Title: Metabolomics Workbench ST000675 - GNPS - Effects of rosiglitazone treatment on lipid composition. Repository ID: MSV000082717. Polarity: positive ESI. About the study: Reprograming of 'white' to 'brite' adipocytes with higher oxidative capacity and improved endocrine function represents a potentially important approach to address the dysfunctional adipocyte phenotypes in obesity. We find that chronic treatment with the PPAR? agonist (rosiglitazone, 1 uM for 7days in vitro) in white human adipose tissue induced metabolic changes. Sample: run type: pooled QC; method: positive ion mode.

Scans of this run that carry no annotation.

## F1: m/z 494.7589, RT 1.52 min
184.0766 100

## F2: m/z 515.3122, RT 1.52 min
104.1096 12
162.9451 6
313.2773 4
359.1931 5
419.1991 4
431.1810 8
478.3211 12
478.3477 3
485.7997 4
515.3138 100

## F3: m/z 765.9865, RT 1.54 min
104.1076 3
313.2762 2
459.2467 30
518.3223 100
519.3168 2
765.9832 20

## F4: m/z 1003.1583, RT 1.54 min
184.0739 1
478.3230 1
496.3383 11
497.3449 3
518.3167 6
519.3149 1
755.4995 1
991.6688 24
992.6810 17
1003.1511 100

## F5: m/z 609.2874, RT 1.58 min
104.1075 9
416.1491 4
434.1635 7
478.3313 12
490.1848 7
493.2390 27
522.3511 3
549.2596 27
592.4606 3
609.2811 100

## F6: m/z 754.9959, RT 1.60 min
104.1072 4
184.0733 7
313.2793 1
459.2477 26
478.3307 7
496.3403 81
497.3412 1
518.3221 100
519.3246 3
754.9945 27

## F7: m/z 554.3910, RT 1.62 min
104.1080 3
184.0734 13
313.2755 1
478.3282 7
496.3404 100
554.3951 11

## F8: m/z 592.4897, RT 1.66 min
277.2144 31
279.2316 56
461.3659 14
496.3269 10
532.3251 10
532.3511 17
533.2595 15
539.4197 10
557.4579 100
575.4628 18

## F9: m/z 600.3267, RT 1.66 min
104.1073 7
146.9783 8
437.2052 43
459.2499 53
518.3186 100
540.2994 13
583.2395 7
583.2569 7
583.4396 11
600.3295 79

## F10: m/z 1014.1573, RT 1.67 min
104.1053 6
459.2523 37
496.3368 3
510.3595 9
518.3247 100
519.3206 15
519.3631 3
544.3292 6
544.3459 5
545.3461 3

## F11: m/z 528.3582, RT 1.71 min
104.1079 7
161.0184 2
339.2893 4
387.2900 6
425.2645 6
469.2894 47
478.3256 2
498.7908 3
510.3013 3
528.3644 100

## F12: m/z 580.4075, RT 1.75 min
104.1079 3
184.0726 12
504.3429 6
522.3544 100
580.4079 11

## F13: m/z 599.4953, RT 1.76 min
59.0642 11
184.0738 2
219.1751 1
319.1915 78
539.2789 17
582.2827 4
599.4941 100

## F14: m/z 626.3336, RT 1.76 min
104.1071 4
295.2251 4
346.0166 6
463.2200 25
485.2596 55
522.3541 4
523.2448 4
544.3340 100
566.3333 9
626.3370 83

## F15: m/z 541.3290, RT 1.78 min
104.1087 11
219.1691 7
393.1656 4
457.2115 8
469.4001 4
483.3801 6
504.3468 15
523.4164 4
523.4428 4
541.3306 100

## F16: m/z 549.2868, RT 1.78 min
59.0634 10
104.1072 2
184.0761 4
185.0776 1
229.0086 1
336.1745 1
435.1920 1
489.2478 1
531.3498 1
549.2863 100

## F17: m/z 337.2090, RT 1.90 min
112.9870 14
156.9832 5
170.9884 3
170.9961 11
211.0257 9
219.0652 6
236.1347 13
254.0358 14
319.1947 100

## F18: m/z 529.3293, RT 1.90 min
104.1075 13
162.9461 7
327.2985 7
470.2665 25
473.1220 12
473.1465 10
473.1633 5
492.2764 12
492.3427 25
529.3286 100

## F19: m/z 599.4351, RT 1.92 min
219.1754 17
319.1916 100
470.2261 11
492.3432 3
510.3497 10
511.3501 3
512.3685 15
539.3200 3
541.3377 6
581.2446 5

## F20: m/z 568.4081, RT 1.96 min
104.1082 2
184.0733 13
492.3458 6
510.3557 100
568.4105 11

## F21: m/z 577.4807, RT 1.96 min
88.1135 8
119.0852 29
120.0894 15
133.0668 7
263.1282 9
397.1985 10
398.2045 8
531.2827 7
532.2789 100
577.4817 47

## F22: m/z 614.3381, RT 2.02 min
133.0860 9
262.0821 7
415.2474 13
451.2159 34
473.2584 74
511.2482 7
532.3380 100
554.3241 17
579.1176 12
579.5015 13

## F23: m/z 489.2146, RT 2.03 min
147.0152 3
147.0261 8
205.0328 6
245.0047 9
321.0270 21
335.1798 5
377.0878 90
433.1218 6
433.1539 100
489.2187 46

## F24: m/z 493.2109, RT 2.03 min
159.0830 5
215.1418 10
223.0536 13
243.1796 3
271.2045 12
279.1155 18
321.0288 26
335.1775 31
377.0917 38
433.1553 100

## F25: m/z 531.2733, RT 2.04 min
119.0852 41
133.0668 8
243.1022 3
263.1253 4
307.1081 2
397.1934 6
411.1809 3
411.1977 2
472.2687 2
531.2693 100

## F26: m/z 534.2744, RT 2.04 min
244.9967 6
271.2033 2
279.1161 5
321.0315 8
335.1775 7
377.0894 20
433.1553 100
478.2060 5
489.2200 4
534.2751 51

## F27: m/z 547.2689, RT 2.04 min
59.0633 15
547.2687 100

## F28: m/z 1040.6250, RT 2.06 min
184.0722 2
492.3435 3
508.3785 11
509.3824 12
510.3554 100
533.2785 1
534.2754 1
535.2823 1
552.3880 1
1040.6200 26

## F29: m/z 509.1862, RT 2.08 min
159.0771 8
175.0131 7
184.0757 10
215.1383 8
223.0513 20
241.0577 6
397.0646 30
453.1180 35
453.1395 8
509.1826 100

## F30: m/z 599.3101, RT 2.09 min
69.0478 14
111.0965 5
119.0869 21
219.1708 18
263.1270 8
307.1085 6
470.2298 12
511.1980 5
531.2701 100
599.3165 80
